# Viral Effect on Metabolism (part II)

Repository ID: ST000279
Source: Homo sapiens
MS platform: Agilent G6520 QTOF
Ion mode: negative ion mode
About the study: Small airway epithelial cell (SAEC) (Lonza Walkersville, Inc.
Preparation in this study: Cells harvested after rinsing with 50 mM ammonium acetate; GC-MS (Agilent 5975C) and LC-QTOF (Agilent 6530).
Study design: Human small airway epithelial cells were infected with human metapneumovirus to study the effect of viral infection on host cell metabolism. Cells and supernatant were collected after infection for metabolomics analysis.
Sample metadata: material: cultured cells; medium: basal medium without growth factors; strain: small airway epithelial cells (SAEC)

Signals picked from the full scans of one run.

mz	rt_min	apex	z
423.080	9.14	1.7e3	-
474.107	9.14	1.7e3	-
319.251	9.14	1.2e3	-
211.064	9.14	1.1e3	-
201.037	9.16	1.9e3	-
790.143	9.16	1.1e3	-
674.221	9.18	2.7e3	-
236.066	9.18	2.0e3	-
401.022	9.19	1.3e3	-
416.965	9.19	1.1e3	-
463.099	9.19	1.1e3	-
253.071	9.21	1.9e3	-
364.116	9.21	1.7e3	-
590.013	9.21	1.1e3	-
530.060	9.23	1.7e3	-
677.038	9.23	1.3e3	-
490.908	9.24	1.2e3	-
258.051	9.24	1.1e3	-
137.035	9.26	1.9e3	-
274.050	9.26	1.9e3	-
415.145	9.26	1.8e3	-
152.938	9.28	1.3e3	-
579.151	9.29	1.5e3	-
350.105	9.29	1.4e3	-
472.100	9.31	3.6e3	-
263.054	9.31	1.6e3	-
532.062	9.31	1.4e3	-
605.997	9.31	1.3e3	-
391.125	9.31	1.1e3	-
792.141	9.33	1.2e3	-
289.072	9.34	1.1e3	-
286.103	9.36	1.1e3	-
483.097	9.38	1.8e3	-
114.022	9.38	1.5e3	-
129.090	9.38	1.3e3	-
378.983	9.38	1.2e3	-
473.922	9.38	1.1e3	-
189.005	9.38	1.1e3	-
732.182	9.39	1.5e3	-
113.034	9.39	1.4e3	-
181.003	9.41	2.5e3	-
844.927	9.43	2.2e3	-
435.005	9.43	1.7e3	-
416.965	9.43	1.3e3	-
791.961	9.43	1.2e3	-
241.092	9.46	1.5e3	-
494.964	9.46	1.3e3	-
447.176	9.46	1.3e3	-
233.002	9.46	1.2e3	-
141.125	9.46	1.1e3	-
446.074	9.48	1.7e3	-
469.928	9.48	1.7e3	-
435.001	9.48	1.5e3	-
507.048	9.48	1.1e3	-
154.881	9.48	1.1e3	-
115.075	9.49	1.3e3	-
391.126	9.49	1.1e3	-
936.124	9.51	1.3e3	-
114.025	9.51	1.3e3	-
474.120	9.53	1.2e3	-
504.036	9.53	1.2e3	-
584.841	9.54	1.7e3	-
270.975	9.56	1.7e3	-
356.007	9.58	3.3e3	-
201.036	9.58	2.3e3	-
368.981	9.58	1.7e3	-
729.240	9.59	2.3e3	1
150.886	9.59	2.2e3	-
964.835	9.59	2.0e3	-
587.074	9.59	1.7e3	-
789.195	9.59	1.5e3	-
154.943	9.59	1.1e3	-
586.839	9.61	3.0e3	-
676.044	9.61	1.8e3	-
345.091	9.61	1.3e3	-
847.153	9.61	1.3e3	-
764.711	9.61	1.1e3	-
934.127	9.63	2.8e3	-
1108.999	9.63	2.6e3	-
527.123	9.63	2.5e3	-
590.834	9.63	1.4e3	-
648.791	9.63	1.3e3	-
498.373	9.63	1.2e3	-
494.899	9.63	1.2e3	-
286.101	9.63	1.1e3	-
231.062	9.64	2.9e3	-
197.807	9.64	2.6e3	-
492.904	9.64	2.0e3	-
1050.046	9.64	1.5e3	-
649.301	9.66	3.2e3	-
268.800	9.66	2.9e3	-
1166.957	9.66	2.6e3	-
644.797	9.66	2.0e3	-
266.804	9.66	1.9e3	-
211.071	9.66	1.4e3	-
994.079	9.66	1.4e3	-
902.881	9.66	1.2e3	-
209.077	9.68	2.4e3	-
270.797	9.68	2.0e3	-
704.753	9.68	1.5e3	-
744.975	9.68	1.2e3	-
1052.041	9.68	1.1e3	-
129.091	9.68	1.1e3	-
263.050	9.69	1.6e3	-
134.895	9.69	1.4e3	-
845.156	9.69	1.2e3	-
262.064	9.69	1.1e3	-
185.994	9.71	3.7e3	-
588.836	9.71	2.6e3	-
585.077	9.71	1.5e3	-
1053.037	9.71	1.5e3	-
637.126	9.71	1.4e3	-
141.125	9.71	1.2e3	-
526.883	9.73	3.8e3	-
904.878	9.73	2.4e3	-
174.106	9.73	1.9e3	-
471.926	9.73	1.8e3	-
995.078	9.73	1.4e3	-
456.197	9.73	1.3e3	-
642.800	9.73	1.2e3	-
1168.954	9.74	1.8e3	-
966.832	9.74	1.7e3	-
702.756	9.74	1.4e3	-
905.113	9.74	1.1e3	-
645.026	9.74	1.1e3	-
732.005	9.76	2.6e3	-
646.795	9.76	2.1e3	-
579.159	9.76	1.7e3	-
532.877	9.76	1.6e3	-
1110.996	9.76	1.5e3	-
731.237	9.76	1.4e3	-
387.053	9.76	1.2e3	-
848.917	9.78	3.8e3	-
906.875	9.78	2.4e3	-
162.839	9.78	2.3e3	-
474.921	9.78	2.1e3	-
490.905	9.78	1.8e3	-
787.200	9.78	1.7e3	-
187.991	9.78	1.6e3	-
455.175	9.78	1.2e3	-
706.992	9.78	1.2e3	-
457.151	9.78	1.2e3	-
1022.794	9.78	1.1e3	-
786.964	9.79	3.7e3	-
160.841	9.79	2.8e3	-
1107.001	9.79	2.7e3	-
529.117	9.79	2.2e3	-
524.297	9.79	2.2e3	-
730.007	9.79	1.9e3	-
850.915	9.79	1.8e3	-
908.873	9.79	1.6e3	-
248.045	9.79	1.4e3	-
550.863	9.79	1.4e3	-
846.920	9.81	3.9e3	-
1164.959	9.81	2.2e3	-
370.980	9.81	1.4e3	-
447.179	9.81	1.4e3	-
1051.040	9.83	3.2e3	-
792.956	9.83	1.9e3	-
189.044	9.83	1.8e3	-
1105.004	9.83	1.5e3	-
494.962	9.83	1.5e3	-
199.804	9.83	1.4e3	-
746.976	9.83	1.4e3	-
195.810	9.84	2.1e3	-
618.085	9.84	1.4e3	-
1049.043	9.86	4.0e3	-
432.947	9.86	3.0e3	-
218.102	9.86	2.9e3	-
1047.045	9.86	2.3e3	-
677.039	9.86	1.8e3	-
962.837	9.86	1.7e3	-
241.089	9.86	1.6e3	-
437.005	9.86	1.5e3	-
428.937	9.86	1.3e3	-
935.122	9.88	3.9e3	-
674.046	9.88	3.8e3	-
877.164	9.88	3.5e3	1
152.883	9.88	2.0e3	-
687.020	9.88	1.4e3	-
426.940	9.88	1.3e3	-
112.986	9.88	1.1e3	-
937.120	9.88	1.1e3	-
118.970	9.89	2.9e3	-
492.910	9.89	2.0e3	-
931.360	9.89	1.4e3	-
436.942	9.89	1.3e3	-
486.895	9.89	1.3e3	-
177.039	9.91	1.7e3	-
263.053	9.91	1.4e3	-
1108.002	9.91	1.1e3	-
322.077	9.91	1.1e3	-
217.082	9.93	2.6e3	-
434.945	9.94	2.9e3	-
379.048	9.94	2.8e3	-
932.130	9.94	2.4e3	-
411.969	9.94	2.2e3	-
435.004	9.94	1.9e3	-
734.002	9.94	1.4e3	-
789.964	9.94	1.4e3	-
